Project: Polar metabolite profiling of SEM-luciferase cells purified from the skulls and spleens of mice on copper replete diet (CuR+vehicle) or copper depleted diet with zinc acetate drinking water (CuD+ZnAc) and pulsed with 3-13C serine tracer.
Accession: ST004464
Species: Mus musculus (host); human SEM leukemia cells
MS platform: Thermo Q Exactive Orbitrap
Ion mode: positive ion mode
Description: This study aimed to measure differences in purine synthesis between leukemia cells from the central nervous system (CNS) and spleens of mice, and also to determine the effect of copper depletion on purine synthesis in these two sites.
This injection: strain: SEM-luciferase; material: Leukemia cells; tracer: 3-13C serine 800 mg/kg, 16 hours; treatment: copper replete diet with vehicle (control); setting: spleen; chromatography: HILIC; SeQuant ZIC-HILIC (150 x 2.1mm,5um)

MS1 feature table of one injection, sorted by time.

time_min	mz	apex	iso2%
7.05	445.953	4.6e5	-
7.05	388.235	4.5e5	-
7.05	432.255	4.5e5	-
7.05	326.075	3.7e5	-
7.05	247.073	3.6e5	-
7.05	123.040	3.5e5	-
7.05	227.209	3.2e5	-
7.05	359.022	3.2e5	-
7.05	361.192	3.0e5	-
7.05	136.086	2.9e5	-
7.05	190.107	2.8e5	-
7.05	273.246	2.7e5	-
7.05	125.082	2.3e5	-
7.05	231.045	2.2e5	-
7.05	168.076	2.2e5	-
7.05	506.224	2.1e5	-
7.05	444.283	2.1e5	-
7.05	237.192	2.0e5	-
7.05	207.122	1.9e5	-
7.05	424.342	1.7e5	-
7.05	115.086	1.7e5	-
7.05	156.080	1.7e5	-
7.05	254.102	1.6e5	-
7.05	280.153	1.5e5	-
7.05	210.111	1.5e5	-
7.05	203.061	1.5e5	-
7.05	165.018	1.4e5	-
7.05	260.069	1.3e5	-
7.05	185.091	1.3e5	-
7.05	269.203	1.2e5	-
7.07	200.164	3.9e5	-
7.07	443.279	2.6e5	-
7.07	844.408	1.8e5	-
7.07	370.149	1.5e5	-
7.11	73.076	9.9e5	-
7.17	318.074	1.7e5	-
7.17	158.117	1.1e5	-
7.17	242.170	1.1e5	-
7.19	259.043	7.4e5	-
7.19	300.066	7.2e5	-
7.19	336.964	1.8e5	-
7.19	329.970	1.6e5	-
7.19	256.221	1.3e5	-
7.19	200.127	1.2e5	-
7.19	128.034	9.3e4	-
7.21	313.980	8.3e5	-
7.21	327.973	4.3e5	-
7.21	332.969	3.3e5	-
7.23	666.098	4.3e5	-
7.23	334.965	2.8e5	-
7.23	152.047	2.5e5	-
7.25	112.087	6.9e5	-
7.25	97.076	3.8e5	-
7.25	205.189	2.8e5	-
7.25	326.975	2.2e5	-
7.25	114.110	1.9e5	-
7.26	262.121	1.1e6	-
7.26	247.134	4.5e5	-
7.26	174.087	2.8e5	-
7.26	429.264	2.8e5	-
7.26	334.019	2.3e5	-
7.26	80.948	2.3e5	-
7.26	116.143	1.7e5	-
7.26	102.091	1.4e5	-
7.26	160.180	1.4e5	-
7.28	332.061	6.8e5	-
7.28	168.157	2.0e5	-
7.28	813.653	1.9e5	-
7.28	260.153	1.7e5	-
7.28	116.074	1.5e5	-
7.28	189.984	1.3e5	-
7.30	171.112	1.1e6	-
7.30	367.075	5.6e5	-
7.30	292.106	5.0e5	-
7.30	117.113	4.0e5	-
7.30	153.090	4.0e5	-
7.30	229.114	3.4e5	-
7.32	237.103	8.2e5	-
7.32	168.068	7.6e5	-
7.32	158.165	7.2e5	-
7.32	322.093	7.1e5	-
7.32	230.023	6.0e5	-
7.32	234.072	5.9e5	-
7.32	227.099	5.0e5	-
7.32	397.052	4.7e5	-
7.32	396.373	4.6e5	-
7.32	245.107	3.4e5	-
7.32	250.045	2.7e5	-
7.32	236.145	2.6e5	-
7.32	387.070	2.4e5	-
7.32	405.078	2.4e5	-
7.32	173.091	2.4e5	-
7.32	330.115	2.3e5	-
7.32	230.002	2.3e5	-
7.32	303.057	2.2e5	-
7.32	355.217	2.2e5	-
7.32	177.086	2.2e5	-
7.32	208.168	2.1e5	-
7.34	401.192	9.6e5	-
7.34	231.093	7.6e5	-
7.34	308.122	7.3e5	-
7.34	256.088	5.8e5	-
7.34	115.039	5.8e5	-
7.34	202.034	5.6e5	-
7.34	293.075	5.0e5	-
7.34	225.069	4.9e5	-
7.34	319.050	4.9e5	-
7.34	342.989	4.5e5	-
7.34	719.986	4.3e5	-
7.34	347.042	4.2e5	-
7.34	219.094	4.1e5	-
7.34	301.041	4.1e5	-
7.34	203.066	4.0e5	-
7.34	273.050	3.9e5	-
7.34	357.065	3.4e5	-
7.34	202.070	3.4e5	-
7.34	295.016	2.7e5	-
7.34	383.380	2.5e5	-
7.34	340.992	2.5e5	-
7.34	89.107	2.4e5	-
7.34	317.168	2.2e5	-
7.34	195.060	1.8e5	-
7.36	291.059	1.1e6	-
7.36	375.179	9.8e5	-
7.36	250.086	7.0e5	-
7.36	276.187	4.2e5	-
7.36	117.138	3.9e5	-
7.36	246.063	3.4e5	-
7.36	346.108	3.0e5	-
7.36	128.070	2.9e5	-
7.36	194.084	2.5e5	-
7.36	118.049	2.1e5	-
7.36	173.055	2.0e5	-
7.36	219.054	2.0e5	-
7.36	196.060	1.6e5	-
7.38	314.073	3.8e5	-
7.38	344.986	3.7e5	-
7.38	170.117	3.1e5	-
7.38	119.085	2.4e5	-
7.38	150.112	2.0e5	-
7.38	269.203	1.8e5	-
7.38	175.147	1.7e5	-
7.40	146.165	7.2e5	-
7.40	336.312	5.8e5	-
7.40	717.989	5.5e5	-
7.40	715.993	4.7e5	-
7.40	239.135	4.4e5	-
7.40	289.045	3.9e5	-
7.40	250.982	3.3e5	-
7.40	208.043	3.3e5	-
7.40	248.107	2.5e5	-
7.40	708.040	1.8e5	-
7.42	210.059	1.2e6	-
7.42	244.185	1.2e6	-
7.42	246.085	1.1e6	-
7.42	209.075	1.0e6	-
7.42	146.044	9.2e5	-
7.42	307.054	7.7e5	-
7.42	90.091	6.9e5	-
7.42	156.028	5.8e5	-
7.42	203.055	5.7e5	-
7.42	261.053	5.4e5	-
7.42	345.029	5.4e5	-
7.42	190.034	5.2e5	-
7.42	178.070	3.5e5	-
7.42	166.070	3.2e5	-
7.42	243.043	3.2e5	-
7.42	227.052	3.1e5	-
7.42	310.299	3.1e5	-
7.42	144.029	3.1e5	-
7.42	233.061	2.8e5	-
7.42	221.062	2.2e5	-
7.42	165.018	2.0e5	-
7.42	346.983	1.7e5	-
7.44	181.037	8.8e5	-
7.44	111.007	4.2e5	-
7.44	193.158	3.2e5	-
7.44	283.069	3.0e5	-
7.44	81.033	2.8e5	-
7.44	141.018	2.5e5	-
7.44	113.023	2.4e5	-
7.44	171.076	2.3e5	-
7.44	215.053	2.2e5	-
7.44	347.081	2.0e5	-
7.46	207.075	5.1e5	-
7.46	875.043	3.4e5	-
7.46	296.086	2.4e5	-
7.46	286.103	2.3e5	-
7.46	376.183	1.9e5	-
7.46	112.075	1.7e5	-
7.48	279.034	1.1e6	-
7.48	389.037	9.5e5	-
7.48	177.039	6.7e5	-
7.48	143.033	4.3e5	-
7.48	194.065	2.3e5	-
7.48	168.065	2.1e5	-
7.49	551.027	6.7e5	-
7.49	656.035	4.7e5	-
7.49	211.167	4.3e5	-
7.49	230.042	4.3e5	-
